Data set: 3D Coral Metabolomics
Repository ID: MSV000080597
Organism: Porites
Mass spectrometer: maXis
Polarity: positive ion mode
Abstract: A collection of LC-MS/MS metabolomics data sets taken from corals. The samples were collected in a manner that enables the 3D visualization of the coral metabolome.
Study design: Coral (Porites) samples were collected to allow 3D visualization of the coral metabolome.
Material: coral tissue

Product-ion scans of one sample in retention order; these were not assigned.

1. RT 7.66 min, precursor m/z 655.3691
(105.0569 134)
(119.0729 172)
(136.1100 134)
(161.1229 176)
(183.1090 185)
(197.0760 132)
(575.4089 1000)
(576.4207 454)
(577.4257 155)
(578.5305 140)

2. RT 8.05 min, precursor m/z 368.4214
(107.0737 121)
(122.9725 102)
(131.0770 108)
(135.1031 91)
(151.1068 104)
(309.1590 94)
(323.1731 84)
(328.1703 102)
(352.9989 89)
(368.4222 1000)

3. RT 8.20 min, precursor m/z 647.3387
(192.9978 169)
(224.8313 144)
(237.1542 132)
(264.2575 135)
(337.0923 186)
(365.1539 137)
(400.2846 167)
(445.9499 144)
(559.3334 135)
(647.3417 1000)

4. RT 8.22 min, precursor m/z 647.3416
(140.0603 160)
(181.0562 131)
(223.0850 123)
(271.1037 150)
(285.1257 125)
(330.9235 135)
(335.1570 143)
(337.1048 187)
(437.3152 129)
(647.3417 1000)

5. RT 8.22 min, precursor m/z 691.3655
(134.0813 123)
(140.0603 125)
(251.0767 147)
(258.8213 129)
(457.6707 143)
(505.2205 123)
(521.3065 115)
(589.4111 115)
(591.4366 117)
(691.3675 1000)

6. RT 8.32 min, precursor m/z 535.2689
(393.2342 126)
(403.2050 123)
(434.2484 127)
(435.2847 114)
(448.2084 126)
(461.2242 144)
(497.2769 127)
(506.2372 136)
(507.2715 150)
(535.2692 1000)

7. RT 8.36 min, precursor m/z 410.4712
(109.0930 109)
(135.0683 106)
(139.1020 118)
(150.0553 115)
(186.2203 102)
(191.0557 127)
(200.1157 125)
(208.0558 116)
(225.1474 107)
(410.4697 1000)

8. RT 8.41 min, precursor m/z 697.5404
(96.9092 53)
(155.0642 57)
(179.1344 73)
(337.1015 66)
(338.1133 101)
(349.2697 1000)
(349.3094 53)
(350.2718 374)
(351.2784 66)
(357.1902 51)

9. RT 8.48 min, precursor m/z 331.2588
(80.9298 113)
(105.0232 139)
(121.0554 141)
(149.0508 1000)
(150.0603 119)
(162.0556 113)
(169.0381 115)
(269.1794 119)
(273.1270 104)
(273.1632 127)

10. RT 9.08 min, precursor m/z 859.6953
(126.0425 137)
(169.0535 143)
(183.0572 145)
(204.0792 1000)
(256.8104 201)
(384.2302 131)
(386.1888 137)
(548.6125 151)
(588.5813 141)
(592.5874 189)

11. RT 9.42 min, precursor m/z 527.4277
(107.9569 126)
(110.0548 155)
(140.0584 128)
(226.0856 149)
(235.1996 169)
(269.1083 126)
(366.0368 128)
(419.0338 140)
(525.4009 128)
(527.4288 1000)

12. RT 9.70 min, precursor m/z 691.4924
(117.0835 220)
(211.0856 212)
(325.2079 158)
(343.2229 1000)
(343.2672 128)
(344.2233 306)
(349.2728 290)
(371.2535 635)
(372.2593 167)
(523.3059 127)

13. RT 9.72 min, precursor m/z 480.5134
(102.0869 66)
(107.0738 69)
(228.2285 96)
(241.1817 45)
(256.2606 220)
(258.2686 50)
(284.2861 90)
(337.0995 93)
(338.1091 63)
(480.5134 1000)

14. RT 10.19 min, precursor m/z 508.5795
(82.9326 168)
(87.9641 124)
(113.1247 149)
(138.0955 128)
(148.0552 124)
(200.8445 128)
(206.8901 128)
(245.0774 124)
(351.1743 126)
(508.5824 1000)

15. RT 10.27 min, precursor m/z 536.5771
(125.0868 157)
(198.8997 146)
(214.8224 153)
(230.0174 139)
(242.8438 182)
(282.2749 339)
(284.3137 155)
(285.2953 236)
(299.2965 317)
(536.5750 1000)

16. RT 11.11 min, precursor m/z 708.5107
(495.2604 438)
(496.2655 285)
(551.3229 713)
(552.3359 325)
(607.3882 1000)
(608.3922 469)
(609.3947 182)
(663.4583 653)
(664.4533 515)
(665.4525 315)

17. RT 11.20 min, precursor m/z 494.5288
(102.0769 102)
(149.0754 109)
(168.0314 104)
(210.0475 105)
(242.2394 116)
(251.9435 98)
(283.2790 98)
(355.1755 102)
(357.1526 96)
(494.5288 1000)

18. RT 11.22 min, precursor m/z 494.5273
(98.9137 94)
(156.9709 105)
(159.0726 97)
(242.2441 90)
(242.2812 97)
(243.2445 189)
(311.2238 96)
(319.1289 87)
(491.3707 88)
(494.5252 1000)

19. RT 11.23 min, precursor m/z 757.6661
(357.2046 170)
(374.7368 163)
(430.6923 177)
(432.6871 345)
(486.6559 350)
(488.6514 1000)
(490.6532 429)
(492.6541 231)
(494.6611 172)
(546.6154 263)

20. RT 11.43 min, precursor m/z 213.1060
(90.8914 132)
(120.0708 141)
(131.0493 233)
(146.0714 250)
(159.0822 153)
(173.0851 195)
(184.0775 122)
(196.0949 124)
(198.0819 128)
(213.1067 1000)

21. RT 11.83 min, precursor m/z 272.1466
(82.0388 184)
(105.0201 164)
(106.0536 151)
(148.0777 551)
(149.0812 256)
(159.0767 151)
(172.0792 278)
(191.0994 178)
(230.1334 1000)
(272.1484 180)

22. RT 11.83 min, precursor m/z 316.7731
(82.9298 756)
(105.0242 792)
(172.0793 720)
(200.8529 817)
(203.0621 780)
(203.0904 768)
(229.1407 732)
(256.1175 732)
(296.0294 829)
(315.1813 1000)

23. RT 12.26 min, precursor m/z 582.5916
(204.2255 160)
(254.2587 182)
(281.2898 385)
(282.2757 1000)
(299.3009 583)
(301.2997 163)
(311.3157 165)
(327.2057 189)
(353.1518 172)
(412.1838 158)

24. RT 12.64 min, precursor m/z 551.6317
(80.9371 333)
(89.0417 282)
(103.9961 315)
(138.8961 329)
(233.0186 329)
(307.9409 343)
(371.1601 347)
(508.5399 343)
(549.3333 343)
(551.6286 1000)

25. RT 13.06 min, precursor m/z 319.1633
(107.0491 141)
(128.0414 103)
(213.1083 520)
(214.1052 103)
(236.1016 289)
(238.1068 235)
(261.1128 105)
(278.1345 323)
(303.1246 100)
(319.1644 1000)

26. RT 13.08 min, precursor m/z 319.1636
(199.0920 105)
(213.1084 324)
(214.1113 97)
(236.1000 103)
(237.1089 107)
(238.1061 181)
(261.1077 183)
(278.1370 161)
(279.1326 130)
(319.1632 1000)
